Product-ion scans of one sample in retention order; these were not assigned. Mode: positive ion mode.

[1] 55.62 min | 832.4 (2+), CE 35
strong (>30%): 1057.6 607.3 1058.7
medium (5-30%): 608.3 508.2 908.5 1156.6 475.3 758.4 757.8

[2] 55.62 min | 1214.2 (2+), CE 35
strong (>30%): 1963.5 1985.0 1876.3 1862.4 1934.7 1999.3 1967.3
medium (5-30%): 1991.5 1989.8 1992.8

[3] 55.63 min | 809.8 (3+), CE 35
strong (>30%): 1925.8 1975.0 1969.5 1981.4
medium (5-30%): 1990.8 1988.4 1949.8 1995.7 1971.2 1890.8

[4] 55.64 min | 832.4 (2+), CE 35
strong (>30%): 1057.7 774.2 607.5
medium (5-30%): 1156.5 908.4 809.9 758.0 606.7 765.4 752.2

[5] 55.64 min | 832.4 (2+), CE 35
strong (>30%): 1057.6 607.3
medium (5-30%): 757.8 508.3 908.6 1156.5
weak (<5%): 1189.2 774.4 409.1 475.3

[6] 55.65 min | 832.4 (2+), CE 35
strong (>30%): 1057.6 607.3 1058.7
medium (5-30%): 758.2 508.2 608.4 908.6 1156.5 1157.6 475.3

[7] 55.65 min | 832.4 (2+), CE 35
strong (>30%): 1058.6 607.2 1059.6 608.3 1057.6
medium (5-30%): 508.2 758.7 758.0 909.5 609.4

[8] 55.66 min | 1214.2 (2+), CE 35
strong (>30%): 1973.5 1872.2
medium (5-30%): 1933.9 1898.7 1997.8 1857.1 1965.7 1991.2 1971.5 1993.2

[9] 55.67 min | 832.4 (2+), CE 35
strong (>30%): 1057.6 607.2 1058.5
medium (5-30%): 758.1 508.2 608.4 908.5 475.3 1189.5 1156.6

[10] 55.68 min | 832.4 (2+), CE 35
strong (>30%): 1058.6 607.3 608.3 1059.6 1057.6
medium (5-30%): 508.3 758.9 609.3 758.1 509.3

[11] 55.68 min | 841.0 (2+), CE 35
strong (>30%): 919.7 1149.1 965.9 705.1 1023.8 749.1 910.7 323.3 887.6 674.3

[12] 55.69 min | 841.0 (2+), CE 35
strong (>30%): 810.5 743.5 861.2 754.5 791.2 783.1 1040.3 716.9 832.5 720.8

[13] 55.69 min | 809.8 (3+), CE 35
strong (>30%): 1995.3 1988.3
medium (5-30%): 1987.3 1986.1 1900.5 1976.4 1973.4 1955.1 1923.1 1947.5

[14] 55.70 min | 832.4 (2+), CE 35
strong (>30%): 1058.6 607.3 1057.7 1059.7 608.3
medium (5-30%): 758.5 508.3 1157.6 909.6 1190.4

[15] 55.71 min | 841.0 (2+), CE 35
strong (>30%): 921.7 931.2 809.1 830.9 1091.4 742.6 976.4 936.6 906.2 949.3

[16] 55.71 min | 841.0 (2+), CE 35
strong (>30%): 919.8 867.7 789.2 1174.9 909.1 933.6 752.9
medium (5-30%): 939.5 1147.9 772.4

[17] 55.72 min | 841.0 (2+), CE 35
strong (>30%): 1011.6 888.1 913.8 749.5 972.4 937.4 959.9 833.7 806.9 821.7

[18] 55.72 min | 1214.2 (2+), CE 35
strong (>30%): 1950.6 1999.0 1994.5 1964.5 1946.3
medium (5-30%): 1982.8 1971.2 1864.8 1975.4 1908.2

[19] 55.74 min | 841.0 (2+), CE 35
strong (>30%): 936.5 1675.3 1143.6 719.2 1168.0 906.3 1041.9 951.0 1455.4 708.2

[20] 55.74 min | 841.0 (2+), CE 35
strong (>30%): 832.5 956.2 753.1 772.5 824.6 939.9
medium (5-30%): 1335.3 528.2 830.3 744.8

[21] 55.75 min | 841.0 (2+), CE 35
strong (>30%): 824.5 1199.2 1056.4 794.2 959.7 682.6 1092.4 782.1 984.8 1239.1

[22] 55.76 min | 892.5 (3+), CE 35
strong (>30%): 1973.9 1908.5 1996.3 1970.9 1968.1 1958.2 1977.1 1929.2 1955.4 1885.3

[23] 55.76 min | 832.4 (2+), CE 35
strong (>30%): 1059.6 1058.9 607.3 1060.6 608.2 609.3 759.0
medium (5-30%): 610.4 775.8 821.0

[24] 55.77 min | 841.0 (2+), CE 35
strong (>30%): 814.7 920.1 865.3 957.4 1174.8 819.1 1126.3 934.6 813.1 755.0

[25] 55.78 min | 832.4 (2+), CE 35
strong (>30%): 608.3 1059.7 607.3 1060.7 1058.8 508.3
medium (5-30%): 609.3 759.6 758.3 910.8

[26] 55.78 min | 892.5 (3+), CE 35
strong (>30%): 1957.8 1967.5 1973.4 1995.7 1997.2 1978.3 1950.2 1901.0 1970.9
medium (5-30%): 1942.8

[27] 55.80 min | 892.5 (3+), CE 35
strong (>30%): 1930.0 1973.3 1992.4 837.5 1996.1 935.8
medium (5-30%): 1988.4 1093.4 1945.8 971.2

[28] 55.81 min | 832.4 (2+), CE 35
strong (>30%): 1060.6 1059.6 608.3 1058.5 607.3 758.4 609.4 759.5
medium (5-30%): 1057.5 909.7

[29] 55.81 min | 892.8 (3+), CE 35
strong (>30%): 1986.1 1907.7 1913.4 1939.5 1983.7 1987.8 1937.0 1991.4 1990.7
medium (5-30%): 1968.2

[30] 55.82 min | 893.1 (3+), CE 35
strong (>30%): 1974.7 1922.0 1986.2 1987.6 1967.2 1939.4
medium (5-30%): 1972.7 1925.6 1943.3 1964.2

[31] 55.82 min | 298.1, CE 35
strong (>30%): 166.0
medium (5-30%): 279.9 252.0
weak (<5%): 250.1

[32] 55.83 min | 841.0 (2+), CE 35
strong (>30%): 833.2 1041.4 795.1 804.7 956.5 962.2 668.1
medium (5-30%): 909.0 957.5 739.5

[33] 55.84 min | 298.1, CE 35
strong (>30%): 166.0
medium (5-30%): 280.0 252.0
weak (<5%): 250.1 132.9

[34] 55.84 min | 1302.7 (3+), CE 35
strong (>30%): 1999.5 1977.0 1937.7 1934.7
medium (5-30%): 1834.5 1922.2 1974.4 1971.9 1823.8 1991.5

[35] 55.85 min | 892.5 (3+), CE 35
strong (>30%): 1997.8 1982.6 1853.0
medium (5-30%): 1936.2 1929.3 1994.1 1991.1 1873.5 1996.1 1898.2

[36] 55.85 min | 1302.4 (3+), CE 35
strong (>30%): 1958.7
medium (5-30%): 1992.1 1994.7 1989.5 1962.6 1975.6 1960.9 1911.1
weak (<5%): 1932.2 1978.3

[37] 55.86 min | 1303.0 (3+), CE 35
strong (>30%): 1939.6 1992.2 1999.4 1955.5 1910.8
medium (5-30%): 1927.4 1977.9 1905.3 1994.0 1942.0

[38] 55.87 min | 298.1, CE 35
strong (>30%): 166.0
medium (5-30%): 280.0 252.1 250.2

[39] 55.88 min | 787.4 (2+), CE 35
strong (>30%): 1158.5 895.5 888.5 878.2 802.8 842.1 770.6 811.8 551.3 917.3

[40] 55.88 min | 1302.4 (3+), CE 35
strong (>30%): 1991.9 1986.2 1979.0 1998.8 1989.7 1985.5
medium (5-30%): 1968.4 1973.9 1934.7 1981.2

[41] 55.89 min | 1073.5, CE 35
strong (>30%): 685.8 965.1 342.2 493.6 1009.7 894.6 750.7 797.8 878.5 908.8

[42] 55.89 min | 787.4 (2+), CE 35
strong (>30%): 1158.6 860.2 1272.7 302.2 679.4 1023.5 628.4 895.5
medium (5-30%): 857.3 946.3

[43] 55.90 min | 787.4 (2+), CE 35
strong (>30%): 895.6 1272.4 1158.5 679.4 871.6 871.0 885.1 849.9 857.8 769.7

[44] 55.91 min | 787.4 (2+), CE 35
strong (>30%): 863.8 776.8 851.4 936.7 1030.2 869.5 697.7 830.8 920.4
medium (5-30%): 714.3

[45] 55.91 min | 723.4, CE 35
strong (>30%): 373.2
medium (5-30%): 591.2 478.2 713.5 704.4 689.4 696.3 694.2
weak (<5%): 699.1 711.3

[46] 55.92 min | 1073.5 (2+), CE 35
strong (>30%): 1959.4 1983.9 1981.7 1929.4 1998.4 1999.2 1919.1
medium (5-30%): 1980.2 1946.8 1935.6

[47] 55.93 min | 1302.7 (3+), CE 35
strong (>30%): 1992.4 1985.9 1988.0 1984.5
medium (5-30%): 1997.7 1960.7 1916.6 1918.0 1283.9 1949.2

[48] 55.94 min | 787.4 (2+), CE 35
strong (>30%): 1158.5 1023.5 895.4 1272.6 551.3 679.2 946.3 874.4 1045.1 1045.7

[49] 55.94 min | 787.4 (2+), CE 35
strong (>30%): 865.4 435.5 773.3 811.7
medium (5-30%): 932.7 1023.5 778.7 895.5 714.6 759.8

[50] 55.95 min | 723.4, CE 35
strong (>30%): 373.3
medium (5-30%): 696.5 688.9 591.3 687.1 712.6
weak (<5%): 691.4 478.2 708.3

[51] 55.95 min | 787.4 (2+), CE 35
strong (>30%): 1159.4 1273.4 1158.4 1024.7 1046.6 896.6 1045.4 416.3 1272.5 1023.6

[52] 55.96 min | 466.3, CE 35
strong (>30%): 351.2
medium (5-30%): 422.3
weak (<5%): 166.0

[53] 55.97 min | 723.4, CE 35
strong (>30%): 373.3
medium (5-30%): 689.1
weak (<5%): 478.3 692.0 591.3

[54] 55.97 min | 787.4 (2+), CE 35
strong (>30%): 1273.5 1159.5 895.4 1158.5 896.6 1023.7 1046.4 1024.6 1272.5 1045.5

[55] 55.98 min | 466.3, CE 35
strong (>30%): 351.1

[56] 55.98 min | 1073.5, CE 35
strong (>30%): 1050.4 1009.5 1025.9
medium (5-30%): 1004.4 1058.0 962.5 1038.5 480.2 763.5 1010.8

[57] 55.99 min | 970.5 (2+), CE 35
strong (>30%): 1134.6 1205.7 806.4 735.4 888.2 1449.7 1135.7
medium (5-30%): 1206.8 1940.2 1869.6

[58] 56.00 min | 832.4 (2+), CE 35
strong (>30%): 1057.6 607.3
medium (5-30%): 489.3 508.3 757.9 908.5 1156.5 1058.6 560.2 1189.5

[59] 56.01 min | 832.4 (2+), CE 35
strong (>30%): 489.3 1057.7 607.3 588.3 560.4
medium (5-30%): 785.9 819.9 939.3 508.3 885.3

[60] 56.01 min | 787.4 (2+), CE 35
strong (>30%): 1159.5 896.5 1046.5 1024.5 1158.6 551.3 1045.6 679.3 1023.7 947.4

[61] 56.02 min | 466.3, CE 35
strong (>30%): 351.1 422.4 306.3
medium (5-30%): 370.5 435.8 317.8 254.2 418.2 449.2 376.4

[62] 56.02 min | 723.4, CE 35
strong (>30%): 373.2
medium (5-30%): 374.3

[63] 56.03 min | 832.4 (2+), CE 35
strong (>30%): 735.4 1144.6 701.5 1023.2 644.1 814.2 704.3 788.5 933.6 554.5

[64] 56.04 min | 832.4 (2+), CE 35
strong (>30%): 1057.7 554.4 1012.6 701.4 588.3 1550.3 537.6 788.5 489.2 1070.5

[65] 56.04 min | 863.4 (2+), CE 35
strong (>30%): 1015.9 841.3 991.2 1016.6 884.9 827.8 988.8
medium (5-30%): 467.4 836.5 925.1

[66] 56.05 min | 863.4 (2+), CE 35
strong (>30%): 1497.5 1152.7
medium (5-30%): 574.2 1013.6 1152.0 1498.8
weak (<5%): 933.8 1041.7 546.0 1315.5

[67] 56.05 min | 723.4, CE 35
strong (>30%): 373.2
medium (5-30%): 374.4 696.9

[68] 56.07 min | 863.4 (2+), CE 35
strong (>30%): 981.6 823.5 1003.7 934.7 994.0 994.9 821.5 1163.8 852.1 747.2

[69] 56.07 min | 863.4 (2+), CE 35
strong (>30%): 967.9 943.3 1056.8 1200.0 960.8 995.7 968.8
medium (5-30%): 838.6 1702.3 975.4

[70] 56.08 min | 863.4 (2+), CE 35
strong (>30%): 836.5 757.3 930.8 767.1 847.2 539.0 841.6
medium (5-30%): 828.5 1200.6 475.5

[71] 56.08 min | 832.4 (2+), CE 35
strong (>30%): 489.2 701.4 554.4
medium (5-30%): 881.9 1207.6 723.3 780.9 934.3 733.6 707.1

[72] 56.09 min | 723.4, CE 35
strong (>30%): 373.2 374.3

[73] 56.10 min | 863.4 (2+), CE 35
strong (>30%): 1497.6 1152.6
medium (5-30%): 574.0 1496.9 924.5
weak (<5%): 1152.0 411.1 880.2 760.4 836.2

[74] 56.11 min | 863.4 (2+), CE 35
strong (>30%): 1497.3 841.7 882.9 1152.5 891.5 910.1 791.2 840.1 1716.1 751.7

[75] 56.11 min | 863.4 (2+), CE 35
strong (>30%): 1498.5 1497.5 1153.6
medium (5-30%): 1152.5 574.2 924.4
weak (<5%): 411.1 965.6 1038.2 546.3

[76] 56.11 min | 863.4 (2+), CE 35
strong (>30%): 1499.6 1154.5 1498.6
medium (5-30%): 1153.8 1497.8 1152.8 898.1 800.9 994.9 969.3

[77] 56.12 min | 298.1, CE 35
strong (>30%): 281.0 253.1 167.0 166.0 280.0 251.2 252.1
medium (5-30%): 250.1 150.1
weak (<5%): 132.9

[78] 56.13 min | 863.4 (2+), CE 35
strong (>30%): 1498.4 1497.4 1152.6 1153.5
medium (5-30%): 574.1
weak (<5%): 411.1 840.5 925.5 938.3 575.0

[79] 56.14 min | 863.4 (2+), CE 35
strong (>30%): 1499.5 1498.7 1153.6 1154.6
medium (5-30%): 1497.7 1152.9 575.3 574.2 840.3 1087.4

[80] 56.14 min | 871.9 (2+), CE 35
strong (>30%): 288.8 948.1 961.1 943.3 268.9 814.3
medium (5-30%): 1461.8 331.5 499.1 1110.1

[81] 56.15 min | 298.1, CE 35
strong (>30%): 281.0 253.0 280.0 167.0 252.1
medium (5-30%): 251.2 166.0 250.1 150.0

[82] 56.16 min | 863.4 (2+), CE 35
strong (>30%): 1499.4 1498.3 1154.6 1153.5
medium (5-30%): 1152.5 575.2 574.2 951.3
weak (<5%): 1073.4 880.9

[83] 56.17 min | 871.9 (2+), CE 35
strong (>30%): 742.7 854.5 853.7 995.1 1381.7 991.0 920.9 757.8 656.2 1006.3

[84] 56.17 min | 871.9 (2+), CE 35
strong (>30%): 963.7 830.2 859.7 583.3
medium (5-30%): 436.6 844.8 740.7 639.3 830.8 600.6

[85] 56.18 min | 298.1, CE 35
strong (>30%): 281.1 253.1 280.0 252.0 251.2 167.1
medium (5-30%): 166.0 250.2 150.0 205.0

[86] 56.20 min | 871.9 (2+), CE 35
strong (>30%): 818.1 815.4 909.9 945.2 949.9 841.4 931.2 805.6 1279.1 854.2

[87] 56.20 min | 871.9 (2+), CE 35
strong (>30%): 927.3 916.7 803.6 1190.1 930.6 854.2 925.3 852.2 785.5 565.1

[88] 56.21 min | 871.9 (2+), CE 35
strong (>30%): 1063.1 815.5 1736.8 928.3 1077.1 1665.0 904.7 736.1 854.5 807.2

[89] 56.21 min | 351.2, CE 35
strong (>30%): 221.0 219.9
medium (5-30%): 334.2 193.1 192.0 333.2 132.0 307.9 166.1
weak (<5%): 167.1

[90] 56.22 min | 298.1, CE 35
strong (>30%): 280.0 252.0 166.1 250.1
medium (5-30%): 150.0
weak (<5%): 204.0

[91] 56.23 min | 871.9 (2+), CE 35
strong (>30%): 1692.4 854.6 644.5 988.4 860.4 968.7
medium (5-30%): 853.4 1103.6 667.6 905.0

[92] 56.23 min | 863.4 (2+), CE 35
strong (>30%): 828.2 993.9 927.4 856.3 837.4 836.6 1136.3 1284.7 1005.0 1348.9

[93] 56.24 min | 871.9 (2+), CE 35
strong (>30%): 1024.7 743.1 826.7 1740.4 1054.4 1149.0
medium (5-30%): 521.2 662.7 1036.8 907.6

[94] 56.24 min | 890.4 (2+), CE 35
strong (>30%): 1551.7 776.3 946.2
medium (5-30%): 868.1 1206.7 726.4 762.4 1206.0 1453.0 931.8

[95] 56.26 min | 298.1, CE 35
strong (>30%): 280.0 252.0 250.2
medium (5-30%): 166.0 149.9
weak (<5%): 204.0

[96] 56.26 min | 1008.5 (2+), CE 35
strong (>30%): 1943.2 1998.2
medium (5-30%): 1995.9 1904.4 1996.6 1970.0 1965.0 1976.4 1958.0 1995.2

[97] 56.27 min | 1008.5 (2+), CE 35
strong (>30%): 1973.6 1981.9 1992.0
medium (5-30%): 1997.4 1983.0 1972.8 1958.6 1999.0 1902.9 1959.9

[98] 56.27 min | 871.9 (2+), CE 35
strong (>30%): 907.2 789.0 1139.9 771.1 1102.5 762.4 744.3 843.5 1005.9 896.1

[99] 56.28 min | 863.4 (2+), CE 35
strong (>30%): 1500.4 836.5 970.2 746.6 789.8 803.5 966.0 837.7 1154.8
medium (5-30%): 1155.8

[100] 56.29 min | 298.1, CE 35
strong (>30%): 280.0 252.0 250.1
medium (5-30%): 166.1 150.0 204.1

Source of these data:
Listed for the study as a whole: food metagenome, blank sample
Acquired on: LTQ-FT (Thermo Fisher Scientific)
Sample: organism: food metagenome; food: Cheese (Parmesan)
Study: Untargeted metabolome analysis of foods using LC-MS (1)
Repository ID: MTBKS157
